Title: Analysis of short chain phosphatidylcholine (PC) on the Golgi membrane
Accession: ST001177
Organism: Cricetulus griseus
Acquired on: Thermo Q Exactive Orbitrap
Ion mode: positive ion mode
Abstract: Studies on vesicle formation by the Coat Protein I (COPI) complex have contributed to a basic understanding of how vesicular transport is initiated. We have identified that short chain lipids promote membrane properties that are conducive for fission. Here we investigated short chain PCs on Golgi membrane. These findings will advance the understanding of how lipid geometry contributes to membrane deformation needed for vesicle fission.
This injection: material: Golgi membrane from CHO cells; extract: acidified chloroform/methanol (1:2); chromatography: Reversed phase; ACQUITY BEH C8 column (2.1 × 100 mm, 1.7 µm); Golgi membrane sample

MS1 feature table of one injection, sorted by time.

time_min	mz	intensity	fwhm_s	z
1.03	253.239	6.1e5	4	-
1.03	251.223	5.6e5	4	-
1.06	701.621	8.4e5	4	-
1.06	685.626	3.5e5	3	-
1.06	262.228	3.4e5	4	-
1.08	210.197	1.3e6	5	-
1.08	238.192	6.2e5	4	-
1.08	520.334	4.3e5	5	-
1.08	432.281	3.6e5	5	-
1.09	346.222	1.1e6	6	1
1.09	336.238	9.3e5	5	-
1.09	410.275	7.7e5	5	1
1.09	420.259	6.0e5	9	-
1.09	336.175	5.9e5	3	-
1.09	569.845	5.8e5	3	-
1.09	416.228	5.8e5	5	-
1.09	316.212	5.5e5	18	-
1.09	430.244	5.3e5	8	-
1.09	318.191	4.8e5	10	-
1.09	383.205	4.5e5	16	-
1.09	406.280	4.5e5	16	-
1.09	404.264	4.4e5	10	-
1.09	301.164	4.2e5	10	-
1.09	327.179	4.1e5	18	-
1.09	597.340	4.0e5	5	-
1.09	350.254	3.9e5	16	-
1.09	417.154	3.7e5	19	-
1.09	224.128	3.6e5	26	-
1.09	309.168	3.6e5	15	-
1.09	297.169	3.5e5	20	-
1.09	459.261	3.4e5	5	-
1.09	279.158	3.4e5	22	-
1.09	402.248	3.3e5	13	-
1.11	211.133	8.2e5	23	1
1.11	241.177	6.8e5	5	-
1.11	267.159	6.5e5	16	-
1.11	241.143	6.4e5	15	-
1.11	334.222	6.3e5	15	-
1.11	258.170	6.2e5	12	-
1.11	362.217	5.8e5	12	-
1.11	487.302	5.2e5	5	-
1.11	251.128	5.1e5	12	-
1.11	311.184	5.0e5	25	-
1.11	422.275	4.8e5	15	-
1.11	299.185	4.8e5	12	-
1.11	281.175	4.7e5	19	-
1.11	360.238	4.7e5	18	-
1.11	344.243	4.6e5	10	-
1.11	348.238	4.6e5	15	-
1.11	394.280	4.5e5	9	-
1.11	334.186	4.4e5	10	-
1.11	583.360	4.3e5	9	1
1.11	318.227	4.3e5	15	-
1.11	390.248	4.3e5	18	-
1.11	209.117	4.1e5	22	-
1.11	257.057	4.0e5	12	-
1.11	436.254	4.0e5	9	-
1.11	364.233	4.0e5	16	-
1.11	302.196	3.7e5	23	-
1.11	330.227	3.7e5	18	-
1.11	376.233	3.6e5	20	-
1.11	207.138	3.6e5	23	-
1.11	290.196	3.5e5	9	-
1.11	219.101	3.4e5	19	-
1.11	388.269	3.4e5	18	-
1.13	419.170	3.3e6	11	1
1.13	383.149	1.6e6	19	1
1.13	859.315	1.6e6	10	1
1.13	333.166	1.0e6	6	-
1.13	403.165	9.2e5	10	-
1.13	213.148	8.4e5	23	-
1.13	355.733	8.2e5	6	2
1.13	239.164	7.2e5	22	1
1.13	465.231	6.4e5	13	-
1.13	227.128	5.0e5	15	-
1.13	223.133	4.4e5	20	-
1.13	783.268	4.3e5	10	-
1.13	867.301	3.9e5	4	-
1.13	265.142	3.8e5	12	-
1.13	791.254	3.6e5	9	-
1.13	323.184	3.6e5	22	-
1.13	277.180	3.3e5	23	-
1.16	446.217	2.0e6	10	1
1.16	271.154	1.6e6	7	1
1.16	423.141	9.1e5	10	1
1.16	288.180	7.6e5	16	-
1.16	243.159	6.7e5	10	-
1.16	288.217	6.5e5	12	-
1.16	332.243	5.4e5	16	-
1.16	225.148	5.1e5	23	-
1.16	424.254	4.4e5	13	-
1.16	587.318	3.4e5	11	-
1.18	427.754	2.2e6	7	2
1.18	854.501	8.0e5	7	1
1.18	350.217	5.9e5	15	-
1.18	433.154	5.9e5	6	-
1.18	289.120	5.8e5	6	-
1.18	629.328	5.7e5	7	1
1.18	418.186	5.3e5	7	1
1.18	235.096	4.6e5	24	-
1.18	307.167	4.1e5	7	-
1.18	482.296	3.9e5	15	-
1.21	403.175	3.1e6	7	1
1.21	408.259	9.4e5	15	-
1.21	387.235	6.2e5	15	-
1.21	599.354	5.3e5	7	-
1.23	464.228	2.6e6	13	-
1.23	391.230	2.1e6	11	1
1.23	329.193	1.5e6	15	-
1.23	207.099	1.1e6	11	-
1.23	377.214	1.1e6	10	-
1.23	332.207	9.6e5	16	1
1.23	253.141	7.7e5	16	-
1.23	457.126	7.3e5	13	-
1.23	345.188	6.7e5	13	-
1.23	269.175	6.0e5	25	-
1.23	413.212	5.3e5	13	1
1.23	285.204	4.7e5	7	-
1.23	331.130	4.6e5	7	-
1.23	403.187	4.1e5	6	-
1.23	263.164	3.9e5	20	-
1.23	315.178	3.4e5	19	-
1.23	336.201	3.3e5	19	-
1.25	438.321	3.6e6	6	1
1.25	392.264	5.0e5	15	-
1.25	395.102	3.9e5	6	-
1.25	316.248	3.7e5	16	-
1.25	361.253	3.4e5	10	2
1.28	300.180	1.3e6	18	1
1.28	529.313	4.1e5	10	1
1.28	330.190	3.5e5	11	-
1.28	466.301	3.4e5	16	-
1.28	428.300	3.3e5	10	-
1.30	219.151	8.7e5	7	-
1.30	464.773	7.6e5	7	-
1.30	271.190	6.3e5	11	-
1.30	615.385	4.5e5	11	-
1.30	316.175	3.9e5	9	-
1.30	293.174	3.4e5	23	-
1.32	444.295	3.3e6	7	1
1.32	341.128	1.6e6	9	1
1.32	433.154	1.6e6	6	-
1.32	477.272	1.4e6	7	2
1.32	309.182	1.4e6	7	-
1.32	253.180	1.3e6	22	1
1.32	431.170	1.2e6	7	-
1.32	260.222	1.0e6	6	-
1.32	470.347	8.1e5	6	-
1.32	237.185	7.0e5	10	-
1.32	359.186	6.1e5	7	-
1.32	465.180	5.8e5	6	-
1.32	295.190	5.6e5	23	-
1.32	325.201	5.3e5	26	-
1.32	221.153	5.2e5	26	-
1.32	354.246	4.8e5	6	-
1.32	274.141	4.7e5	11	-
1.32	304.212	4.5e5	22	-
1.32	481.174	4.1e5	6	-
1.32	265.180	4.1e5	29	-
1.32	279.195	3.8e5	23	-
1.32	225.185	3.6e5	20	-
1.32	707.484	3.6e5	6	-
1.32	381.226	3.5e5	22	-
1.32	369.748	3.4e5	13	-
1.32	251.091	3.3e5	20	-
1.32	321.206	3.3e5	23	-
1.35	399.144	3.1e6	9	1
1.35	467.159	2.0e6	11	1
1.35	429.154	1.5e6	7	1
1.35	341.174	8.9e5	7	-
1.35	202.033	8.2e5	7	-
1.35	539.217	7.8e5	7	-
1.35	235.169	7.1e5	23	-
1.35	209.154	6.9e5	25	-
1.35	371.161	6.7e5	4	-
1.35	843.321	6.7e5	6	1
1.35	229.086	6.6e5	6	-
1.35	430.279	6.2e5	7	-
1.35	371.149	5.4e5	7	-
1.35	507.191	5.3e5	7	-
1.35	327.216	5.0e5	17	-
1.35	251.164	5.0e5	25	-
1.35	291.195	4.9e5	14	-
1.35	293.211	4.7e5	11	-
1.35	367.247	4.4e5	10	-
1.35	311.221	4.2e5	21	-
1.35	390.212	4.1e5	6	-
1.35	297.206	3.9e5	19	-
1.35	335.221	3.8e5	11	-
1.35	251.200	3.8e5	13	-
1.35	455.259	3.7e5	7	-
1.35	524.249	3.5e5	4	-
1.35	263.200	3.4e5	13	-
1.35	349.237	3.3e5	11	-
1.37	249.112	4.6e6	7	1
1.37	441.131	4.3e6	11	1
1.37	424.305	2.1e6	9	1
1.37	492.259	1.0e6	9	1
1.37	236.141	9.9e5	6	-
1.37	443.170	9.2e5	7	1
1.37	543.342	8.1e5	6	2
1.37	527.280	7.2e5	6	2
1.37	830.359	7.2e5	7	-
1.37	247.096	7.2e5	10	-
1.37	487.232	6.1e5	7	-
1.37	373.164	5.8e5	7	-
1.37	299.112	5.3e5	9	-
1.37	246.170	5.3e5	7	-
1.37	357.227	5.0e5	7	-
1.37	402.285	4.7e5	9	-
1.37	267.195	4.5e5	23	-
1.37	269.211	3.9e5	10	-
1.37	281.211	3.4e5	13	-
1.40	401.752	3.0e6	7	2
1.40	802.498	1.9e6	7	1
1.40	367.154	1.5e6	9	1
1.40	527.225	1.4e6	9	1
1.40	670.358	1.4e6	7	1
1.40	402.751	1.2e6	7	2
1.40	339.216	9.3e5	7	-
1.40	567.248	7.7e5	6	-
1.40	309.206	7.2e5	17	-
1.40	570.343	6.8e5	7	1
1.40	235.146	4.4e5	7	-
1.40	307.190	4.1e5	13	-
1.40	374.253	4.0e5	22	-
1.40	365.232	3.7e5	11	-
1.40	513.209	3.6e5	11	-
1.40	379.209	3.5e5	11	-
1.42	835.311	2.3e6	7	1
1.42	538.337	1.1e6	6	1
1.42	288.144	9.1e5	7	-
1.42	775.259	7.3e5	7	1
1.42	223.169	6.3e5	17	-
1.42	834.314	6.0e5	7	-
1.42	472.290	4.1e5	13	-
1.42	351.216	3.7e5	23	-
1.42	767.273	3.4e5	9	-
1.44	401.172	1.2e6	4	-
1.44	585.321	1.2e6	11	-
1.44	546.339	1.0e6	9	-
1.44	411.178	5.7e5	6	-
1.44	205.122	5.6e5	13	-
1.44	594.259	5.3e5	6	-
1.44	421.240	3.9e5	11	-
1.44	223.115	3.7e5	6	-
1.44	227.164	3.4e5	26	-
1.47	300.217	2.0e6	4	-
1.47	277.141	1.6e6	6	-
1.47	237.148	1.2e6	7	-
1.49	811.330	9.7e5	4	-
1.49	474.248	5.4e5	6	-
1.52	244.263	3.6e5	7	-
1.54	288.289	5.0e6	9	1
1.54	279.093	3.5e6	16	1
1.54	311.258	2.8e6	7	-
1.54	386.972	2.6e6	9	1
1.54	233.117	1.2e6	17	-
1.54	803.320	1.1e6	10	-
1.54	357.310	1.0e6	4	-
1.54	245.080	8.2e5	9	-
1.54	203.106	4.3e5	20	-
1.56	387.382	4.0e6	13	1
1.56	796.338	3.4e6	14	-
1.56	233.080	8.5e5	10	-
1.59	388.157	3.9e6	20	-
1.59	524.298	3.6e6	6	-
1.59	482.324	3.2e6	6	-
1.59	460.268	1.8e6	24	-
1.59	792.385	1.6e6	14	-
1.59	298.273	1.2e6	4	-
1.59	542.324	1.1e6	6	-
1.59	599.318	7.4e5	13	-
1.61	684.447	4.7e6	6	-
1.61	581.309	2.6e6	6	-
1.61	223.111	1.1e6	16	-
1.61	447.346	7.7e5	14	-
1.61	431.218	4.2e5	24	-
1.63	478.293	4.9e6	6	1
1.63	313.273	3.3e6	7	-
1.63	475.293	1.7e6	7	-
1.63	797.341	1.4e6	16	-
1.63	337.274	1.2e6	9	-
1.63	391.191	1.0e6	19	-
1.63	268.263	8.1e5	7	-
1.66	361.274	2.6e6	6	-
1.66	445.233	1.5e6	21	-
1.66	535.221	1.1e6	10	-
1.68	387.228	1.9e6	19	-
1.68	404.234	1.7e6	14	-
1.68	237.112	1.4e6	13	-
1.68	264.094	1.2e6	21	-
1.68	446.253	1.1e6	30	-
1.71	387.139	3.2e6	20	-
1.71	522.319	3.1e6	4	-
1.71	341.305	1.6e6	4	-
1.71	511.303	1.1e6	6	-
1.71	474.249	9.1e5	10	-
1.71	486.284	8.9e5	46	-
1.71	286.274	7.8e5	7	-
1.71	387.984	5.8e5	10	-
1.71	283.108	5.4e5	20	-
1.71	461.271	3.8e5	19	-
1.73	991.672	4.5e6	6	-
1.73	526.313	4.1e6	6	-
1.73	518.321	3.0e6	6	-
1.73	493.292	2.6e6	6	-
1.73	475.281	2.6e6	7	-
1.73	387.287	1.0e6	10	-
1.73	387.258	9.2e5	11	-
1.75	504.308	2.4e6	6	-
1.75	546.356	1.3e6	7	-
1.75	258.110	1.3e6	6	-
1.75	619.335	1.3e6	10	1
1.78	570.355	3.6e6	6	-
1.78	512.370	2.2e6	6	-
1.80	795.349	4.5e6	10	-
1.80	389.197	3.0e6	16	1
1.80	300.289	2.6e6	7	1
1.80	434.338	1.9e6	6	1
1.80	510.355	1.8e6	7	-
1.80	773.379	1.1e6	11	1
1.80	824.472	9.0e5	4	-
1.80	556.397	8.2e5	4	-
1.80	504.343	5.1e5	6	-
1.80	388.384	4.6e5	9	-
1.82	576.351	3.4e6	11	2
1.82	444.223	2.7e6	9	-
1.82	411.357	2.1e6	6	1
1.82	373.177	9.8e5	21	-
1.82	629.348	9.2e5	7	-
1.82	315.055	7.2e5	9	-
1.82	797.357	4.5e5	16	-
1.82	317.052	4.0e5	10	-
1.82	325.201	3.9e5	13	-
1.82	279.195	3.8e5	46	-
1.85	464.313	1.8e6	7	-
1.85	530.287	1.4e6	6	-
1.85	223.169	9.7e5	10	-
1.85	251.118	8.6e5	7	-
1.85	289.216	8.4e5	9	-
1.85	283.190	8.2e5	10	-
1.85	386.986	7.2e5	9	-
1.85	318.191	7.0e5	9	-
1.85	659.358	5.6e5	9	-
1.85	384.571	5.0e5	10	-
1.85	351.144	4.8e5	7	-
1.85	493.376	4.5e5	6	-
1.85	211.133	3.6e5	11	-
1.87	241.179	8.8e5	10	-
1.87	265.180	3.8e5	14	-
1.87	251.128	3.5e5	10	-
1.87	247.169	3.4e5	10	-
1.87	262.107	3.4e5	6	-
1.90	513.317	4.5e5	7	-
1.90	251.164	4.5e5	11	-
1.90	239.091	3.4e5	6	-
1.92	285.169	5.5e5	9	-
1.92	330.191	4.1e5	9	-
1.94	409.174	3.0e6	65	1
1.94	365.105	1.4e6	14	-
1.94	521.290	1.2e6	9	1
1.94	265.143	5.3e5	10	-
1.94	297.206	3.3e5	13	-
1.97	485.314	9.6e5	7	-
1.99	261.149	3.8e5	9	-
1.99	363.730	3.3e5	10	-
2.01	371.149	7.5e5	10	1
2.01	253.180	7.3e5	13	1
2.01	369.730	3.6e5	7	-
2.09	629.348	1.4e6	9	-
2.09	412.160	3.9e5	7	-
2.09	315.177	3.3e5	7	-
2.11	395.133	4.1e6	9	1
2.11	239.164	1.0e6	10	1
2.11	474.284	6.2e5	7	-
2.13	411.167	4.3e5	27	-
2.13	675.877	3.3e5	11	2
2.16	418.222	1.1e6	38	1
2.16	790.379	5.4e5	8	1
2.16	224.128	4.7e5	644	-
2.23	219.174	1.0e6	661	-
2.23	267.195	6.8e5	40	1
2.23	362.217	3.3e5	14	-
2.25	255.195	1.4e6	10	1
2.25	621.366	3.5e5	8	1
2.27	395.146	1.5e6	20	1
2.27	237.185	1.4e6	11	1
2.27	373.165	5.4e5	16	1
2.27	781.328	3.3e5	23	1
2.30	355.154	2.1e6	23	1
2.30	237.075	3.8e5	11	-
2.35	213.185	7.0e5	21	1
2.35	316.175	4.9e5	9	-
2.37	643.343	4.1e5	9	1
2.39	423.141	1.3e6	33	-
2.42	421.317	2.5e6	11	1
2.42	383.149	1.1e6	26	1
2.44	239.106	7.4e5	9	1
2.44	418.268	4.4e5	9	2
